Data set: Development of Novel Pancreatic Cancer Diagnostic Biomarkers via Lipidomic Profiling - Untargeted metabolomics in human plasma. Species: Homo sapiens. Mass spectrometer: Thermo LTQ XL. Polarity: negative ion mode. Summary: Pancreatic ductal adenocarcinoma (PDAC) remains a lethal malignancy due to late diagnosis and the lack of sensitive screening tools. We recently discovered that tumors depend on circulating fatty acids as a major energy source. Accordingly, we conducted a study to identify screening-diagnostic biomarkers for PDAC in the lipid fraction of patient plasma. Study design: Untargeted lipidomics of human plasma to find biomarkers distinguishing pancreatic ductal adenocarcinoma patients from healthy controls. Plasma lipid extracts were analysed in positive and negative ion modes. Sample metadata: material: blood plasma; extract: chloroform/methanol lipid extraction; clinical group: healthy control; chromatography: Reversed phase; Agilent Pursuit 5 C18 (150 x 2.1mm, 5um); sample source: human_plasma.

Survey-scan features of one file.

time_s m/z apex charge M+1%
164 228.902 9.6e4 - -
164 154.974 6.3e4 - -
164 162.982 5.6e4 - -
164 296.889 5.3e4 - -
164 240.928 4.9e4 - -
164 232.914 4.8e4 - -
164 238.931 1.6e5 - -
164 170.944 1.4e5 - -
164 174.955 1.3e5 - -
164 230.899 5.3e4 - -
169 242.942 6.0e4 - -
179 311.167 7.0e4 - -
179 338.209 5.3e4 - -
184 91.004 2.4e5 - -
184 306.918 6.6e4 - -
184 316.946 6.0e4 - -
190 391.295 4.7e6 1 26
190 427.271 1.1e6 1 25
190 459.282 3.1e5 - -
190 449.253 2.5e5 - -
194 112.985 1.1e6 - -
194 238.931 1.4e5 - -
194 325.183 1.0e5 - -
194 242.942 5.4e4 - -
196 228.902 4.7e4 - -
196 250.144 6.4e5 1 15
200 343.226 6.5e4 - -
204 323.170 1.4e5 - -
204 313.141 1.2e5 - -
204 315.138 4.4e4 - -
206 248.959 2.2e5 - -
206 180.972 2.1e5 - -
206 316.946 9.4e4 - -
206 339.198 8.9e4 - -
206 306.918 8.0e4 - -
206 240.928 4.3e4 - -
215 512.297 1.1e5 - -
215 485.280 4.8e4 - -
216 586.312 8.1e4 - -
218 319.227 5.0e4 - -
221 384.934 3.4e4 - -
223 473.281 2.5e5 1 31
223 378.240 6.4e4 - -
223 538.313 1.6e5 1 28
226 341.211 8.5e4 - -
228 249.148 1.4e5 - -
228 162.982 3.0e4 - -
230 612.328 1.1e5 1 34
231 588.327 1.5e5 1 30
231 524.276 9.2e4 - -
231 526.312 5.9e4 - -
232 500.276 6.8e4 - -
233 157.011 4.4e4 - -
233 295.227 3.5e4 - -
233 564.328 7.3e5 1 29
233 554.299 6.2e4 - -
233 632.315 5.4e4 - -
234 476.276 9.5e4 - -
234 89.024 3.5e4 - -
237 346.176 4.0e4 - -
239 379.232 5.5e4 - -
241 306.918 3.3e4 - -
241 170.944 3.2e4 - -
243 590.343 4.9e4 - -
243 566.344 3.5e4 - -
244 271.227 3.7e4 - -
246 540.328 3.2e6 1 29
246 530.299 1.6e5 1 26
246 154.974 4.7e4 - -
246 480.307 4.5e4 - -
247 452.276 9.6e4 - -
247 218.971 3.8e4 - -
248 608.315 9.2e4 - -
248 162.982 2.4e4 - -
249 339.231 2.3e5 1 23
251 297.242 6.8e4 - -
251 566.343 4.7e5 1 30
251 634.330 5.0e4 - -
251 556.315 3.8e4 - -
253 301.216 6.8e4 - -
253 157.011 4.7e4 - -
254 339.214 4.8e4 - -
255 271.227 2.5e5 1 15
258 465.339 6.7e4 - -
258 436.281 4.7e4 - -
258 524.333 4.2e4 - -
260 554.344 4.9e4 - -
262 238.931 6.8e4 - -
263 316.946 1.4e5 - -
263 384.934 5.5e4 - -
263 306.918 4.6e4 - -
263 102.957 1.1e5 - -
263 479.354 7.6e4 - -
263 526.349 4.8e4 - -
265 735.577 7.6e4 - -
265 104.954 4.0e4 - -
265 327.232 4.9e5 1 23
265 395.219 1.2e5 - -
266 745.606 6.2e4 - -
269 306.918 4.0e4 - -
270 303.232 1.0e5 - -
270 659.547 8.5e4 - -
270 248.959 3.1e5 - -
270 180.972 2.4e5 - -
270 349.261 1.1e5 - -
271 465.302 4.7e5 1 29
271 396.216 1.4e5 - -
271 493.370 8.2e4 - -
271 669.575 7.2e4 - -
272 445.331 5.3e4 - -
272 279.232 2.9e5 - -
272 389.207 8.0e4 - -
272 299.258 7.4e4 - -
273 363.208 9.6e4 - -
273 480.307 1.1e5 - -
273 636.346 6.7e4 - -
274 568.359 7.4e5 1 29
274 329.247 7.5e4 - -
275 558.330 5.7e4 - -
278 157.011 4.4e4 - -
278 479.319 2.6e4 - -
278 507.385 2.1e4 - -
282 104.954 2.3e4 - -
283 306.918 3.8e4 - -
283 170.944 3.2e4 - -
283 238.931 6.2e4 - -
285 299.258 8.7e4 - -
285 580.337 6.3e4 - -
285 464.313 6.1e4 - -
285 293.174 4.4e4 - -
285 154.974 3.3e4 - -
286 248.959 6.1e5 - -
286 180.972 4.6e5 - -
286 316.947 3.4e5 - -
286 384.934 1.4e5 - -
286 452.921 6.0e4 - -
286 174.956 4.1e4 - -
286 521.401 3.4e4 - -
287 112.985 1.6e6 - -
287 255.232 1.2e5 - -
287 365.207 8.2e4 - -
287 493.334 5.8e4 - -
287 339.208 4.6e4 - -
291 343.993 5.0e5 1 9
291 281.247 4.0e5 1 18
291 393.276 1.5e5 - -
291 391.223 9.1e4 - -
291 365.223 5.0e4 - -
291 139.007 4.9e4 - -
291 395.273 4.7e4 - -
294 334.250 1.6e5 - -
294 344.279 9.1e4 - -
300 377.292 1.1e5 - -
300 387.321 7.6e4 - -
300 102.957 9.1e4 - -
300 238.931 6.4e4 - -
300 306.918 4.6e4 - -
300 299.233 4.2e4 - -
300 170.944 3.7e4 - -
301 346.175 1.0e6 1 18
301 564.341 7.0e5 1 35
305 833.513 2.6e4 - -
312 430.352 2.4e4 - -
313 157.011 5.3e4 - -
313 818.550 2.0e4 - -
313 218.971 1.4e4 - -
315 491.339 5.5e4 - -
316 866.549 1.8e4 - -
318 129.975 2.0e4 - -
319 393.238 6.8e4 - -
320 283.263 1.3e5 1 19
320 329.268 2.9e4 - -
320 367.239 8.7e4 - -
320 341.998 2.3e4 - -
323 293.174 8.5e4 - -
323 353.304 8.2e4 - -
323 139.007 7.7e4 - -
323 291.082 7.5e4 - -
323 162.982 3.8e4 - -
323 344.996 3.5e4 - -
324 885.544 1.6e5 1 48
326 315.040 2.3e4 - -
327 218.971 2.4e4 - -
328 861.545 3.7e4 - -
328 89.024 3.8e4 - -
328 129.975 3.5e4 - -
329 157.011 8.5e4 - -
331 406.308 4.0e4 - -
332 327.264 7.6e4 - -
347 113.989 1.7e4 - -
351 240.928 1.3e4 - -
357 170.944 2.2e4 - -
357 316.946 1.3e5 - -
357 384.933 5.3e4 - -
357 238.931 4.4e4 - -
357 306.918 3.2e4 - -
357 729.611 3.1e4 - -
359 452.921 2.0e4 - -
360 104.954 2.2e4 - -
362 719.530 6.7e4 1 43
